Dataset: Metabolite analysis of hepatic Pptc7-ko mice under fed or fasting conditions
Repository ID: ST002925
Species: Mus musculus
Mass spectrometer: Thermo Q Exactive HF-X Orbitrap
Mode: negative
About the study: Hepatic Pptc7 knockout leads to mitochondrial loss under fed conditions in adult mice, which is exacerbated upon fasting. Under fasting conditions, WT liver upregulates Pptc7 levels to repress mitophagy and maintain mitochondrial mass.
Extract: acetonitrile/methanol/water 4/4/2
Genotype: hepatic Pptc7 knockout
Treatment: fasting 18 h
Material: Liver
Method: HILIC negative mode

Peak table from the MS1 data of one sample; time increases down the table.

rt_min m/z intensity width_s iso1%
7.26 254.9486 7.4e5 9 -
7.26 211.9188 6.1e5 8 -
7.27 238.9477 8.9e5 10 -
7.27 141.0460 7.9e5 18 -
7.27 435.9467 6.3e5 7 -
7.28 140.9075 2.7e6 7 -
7.28 305.0228 2.6e6 10 9
7.28 141.1231 1.8e6 6 -
7.28 219.9770 1.4e6 8 -
7.28 146.8496 1.3e6 9 -
7.28 381.0090 1.2e6 6 -
7.28 155.8732 1.0e6 16 -
7.28 387.0260 8.5e5 9 -
7.28 147.0789 8.2e5 6 -
7.28 141.1266 7.9e5 10 -
7.28 225.9940 6.5e5 10 -
7.29 283.0283 1.6e6 9 19
7.29 127.0002 1.6e6 15 -
7.29 116.9714 7.7e5 10 -
7.30 299.0059 3.1e6 8 -
7.30 158.9880 6.5e5 31 -
7.30 399.9793 6.1e5 7 -
7.31 317.9763 3.1e6 8 -
7.31 85.0033 2.2e6 5 -
7.31 184.0094 1.2e6 13 -
7.32 218.9578 3.7e6 14 -
7.32 890.5916 3.2e6 3 52
7.32 202.0256 1.2e6 28 19
7.33 892.6066 4.4e6 3 47
7.33 234.9754 3.8e6 14 -
7.33 236.9708 1.3e6 15 -
7.33 374.2446 8.6e5 19 22
7.33 888.5756 7.1e5 3 39
7.34 868.6062 5.5e6 3 48
7.34 946.5784 1.4e6 3 58
7.34 74.0236 9.7e5 4 -
7.34 862.5605 9.6e5 4 48
7.34 847.5600 9.6e5 3 45
7.34 327.2327 9.0e5 38 24
7.34 867.5488 7.9e5 4 70
7.34 794.5703 6.5e5 5 51
7.35 790.5390 3.4e6 4 48
7.35 102.0186 1.9e6 18 -
7.37 766.5393 2.7e6 3 49
7.37 922.5787 9.2e5 3 49
7.37 141.0480 6.1e5 17 -
7.38 281.2483 3.9e6 11 19
7.38 838.5602 2.0e6 3 45
7.38 215.0225 7.7e5 6 -
7.38 106.9797 7.4e5 5 -
7.38 280.2359 6.4e5 11 -
7.39 229.0437 4.8e6 8 7
7.39 226.0119 2.3e6 16 -
7.39 209.9684 1.8e6 3 -
7.39 79.9563 1.5e6 7 -
7.40 844.6066 6.2e6 3 47
7.40 770.5701 9.4e5 3 52
7.40 768.5533 8.7e5 3 50
7.40 137.9856 8.0e5 8 -
7.41 814.5607 5.4e6 3 41
7.41 318.0827 1.6e6 8 16
7.41 740.5237 7.8e5 4 39
7.41 174.0012 6.1e5 8 -
7.42 151.0602 5.7e6 7 5
7.42 190.0350 1.7e6 13 -
7.43 742.5394 5.8e6 4 51
7.43 74.0237 1.7e6 6 -
7.43 799.5608 1.2e6 4 54
7.43 802.5598 6.2e5 4 57
7.44 898.5792 1.6e6 4 53
7.44 819.5493 1.4e6 4 58
7.44 188.0921 7.8e5 13 -
7.46 217.0348 2.2e6 6 9
7.46 790.5609 2.0e6 3 43
7.46 253.2170 1.8e6 9 17
7.46 788.5458 8.3e5 3 41
7.46 140.9076 2.8e6 7 -
7.46 141.1230 1.9e6 5 -
7.46 792.5747 1.3e6 3 42
7.46 146.8496 1.2e6 8 -
7.46 147.0788 7.7e5 6 -
7.47 114.9353 3.4e6 33 -
7.47 116.9334 1.6e6 7 -
7.47 127.8963 1.2e6 45 -
7.47 120.0373 1.2e6 31 -
7.47 228.0089 7.6e5 15 -
7.49 85.0033 2.3e6 27 -
7.49 68.0131 1.5e6 338 -
7.50 834.5296 1.6e6 8 51
7.50 167.9309 1.4e6 31 -
7.50 148.9692 1.1e6 31 -
7.50 158.9382 1.0e6 7 -
7.50 225.1855 1.0e6 7 13
7.50 141.0459 7.9e5 9 -
7.50 381.0089 7.3e5 9 -
7.51 111.0077 1.2e6 16 -
7.53 810.5293 9.4e5 8 47
7.53 126.9041 6.8e5 7 -
7.54 227.2012 1.5e6 8 -
7.54 806.4983 9.5e5 8 -
7.55 243.0619 3.0e6 6 12
7.55 116.0244 2.7e6 53 -
7.56 91.0291 1.3e6 23 -
7.56 148.9056 1.3e6 7 -
7.57 142.0500 3.2e6 9 8
7.59 295.0667 7.5e5 15 -
7.60 141.1232 1.2e6 4 -
7.60 103.0943 8.3e5 2 -
7.60 140.9845 6.1e5 5 -
7.61 277.0562 1.2e6 13 16
7.62 761.5815 9.4e5 6 40
7.62 346.0076 6.3e5 9 -
7.63 103.1059 4.5e6 3 5
7.63 103.0574 3.6e6 6 -
7.63 146.9074 3.2e6 28 -
7.63 219.9781 2.4e6 11 8
7.63 148.9057 1.3e6 8 -
7.63 343.0319 1.1e6 11 -
7.64 267.0460 2.2e6 11 -
7.64 245.0513 1.6e6 9 -
7.64 387.0582 1.1e6 8 19
7.64 160.9978 8.7e5 10 -
7.64 102.7825 8.0e5 7 -
7.64 103.2966 7.9e5 7 -
7.64 73.0284 2.4e6 9 -
7.64 199.0273 1.9e6 10 -
7.64 524.2780 1.1e6 4 28
7.66 245.0429 1.5e6 6 -
7.66 500.2778 9.2e5 4 23
7.67 305.0552 3.2e6 7 12
7.67 311.0722 1.6e6 7 12
7.67 289.0778 1.5e6 8 18
7.67 283.0822 1.3e6 3 -
7.67 355.0982 1.1e6 6 -
7.67 333.1040 1.0e6 6 22
7.67 431.0843 9.3e5 7 -
7.67 415.1068 9.1e5 7 -
7.67 189.0202 6.7e5 11 -
7.67 102.7843 6.2e5 6 -
7.68 261.0290 5.1e6 9 10
7.68 207.0868 2.9e6 6 -
7.68 264.0046 1.8e6 8 -
7.68 349.0814 1.6e6 6 -
7.68 201.0169 1.5e6 9 -
7.68 619.2886 9.0e5 3 -
7.68 371.0807 7.5e5 8 -
7.69 103.0203 4.8e6 5 -
7.69 103.0584 4.5e6 6 5
7.69 102.9840 1.3e6 3 -
7.71 303.2327 1.1e6 7 24
7.71 174.9916 7.4e5 20 -
7.72 103.1058 3.8e6 6 -
7.72 141.1232 1.2e6 9 -
7.72 476.2777 9.7e5 4 25
7.72 277.0049 8.0e5 13 -
7.73 181.0498 1.6e6 4 10
7.73 126.9041 6.6e5 11 -
7.73 227.1284 6.4e5 5 -
7.73 141.0473 6.4e5 12 -
7.74 215.0532 2.1e6 5 -
7.74 157.8711 1.3e6 26 -
7.75 484.3643 2.2e6 3 30
7.75 242.0779 1.6e6 5 12
7.75 285.0937 9.5e5 5 -
7.75 140.9856 7.4e5 12 -
7.76 99.0077 2.0e6 7 -
7.76 164.0569 8.1e5 8 -
7.77 482.3487 1.3e6 3 29
7.78 524.2781 2.1e6 4 33
7.79 281.0512 4.4e6 7 9
7.79 231.0356 1.8e6 8 -
7.79 111.0077 1.7e6 11 -
7.79 500.2782 1.3e6 3 36
7.79 291.0570 1.1e6 5 19
7.79 283.0780 8.8e5 11 -
7.79 305.0123 6.9e5 14 -
7.79 263.0406 4.3e6 7 9
7.79 243.9677 2.9e6 4 9
7.79 87.0078 2.1e6 7 -
7.79 458.3486 2.0e6 3 25
7.79 148.9902 1.9e6 6 10
7.79 280.0671 1.7e6 7 -
7.79 185.0116 1.5e6 6 -
7.79 277.0239 1.5e6 5 -
7.79 261.0463 1.3e6 5 14
7.79 277.2171 1.1e6 4 19
7.79 456.3331 8.8e5 3 28
7.79 871.6904 7.9e5 4 56
7.79 187.0007 6.4e5 5 -
7.79 271.1549 6.2e5 4 -
7.79 329.0163 6.0e5 8 -
7.80 135.9700 1.9e6 7 -
7.80 187.0412 1.8e6 4 -
7.80 179.0553 9.6e5 4 -
7.80 140.9862 6.6e5 16 -
7.81 247.0133 3.9e6 7 8
7.81 251.2012 1.7e6 3 18
7.81 148.9056 1.4e6 10 -
7.81 307.0346 9.4e5 4 -
7.81 146.9818 7.3e5 4 -
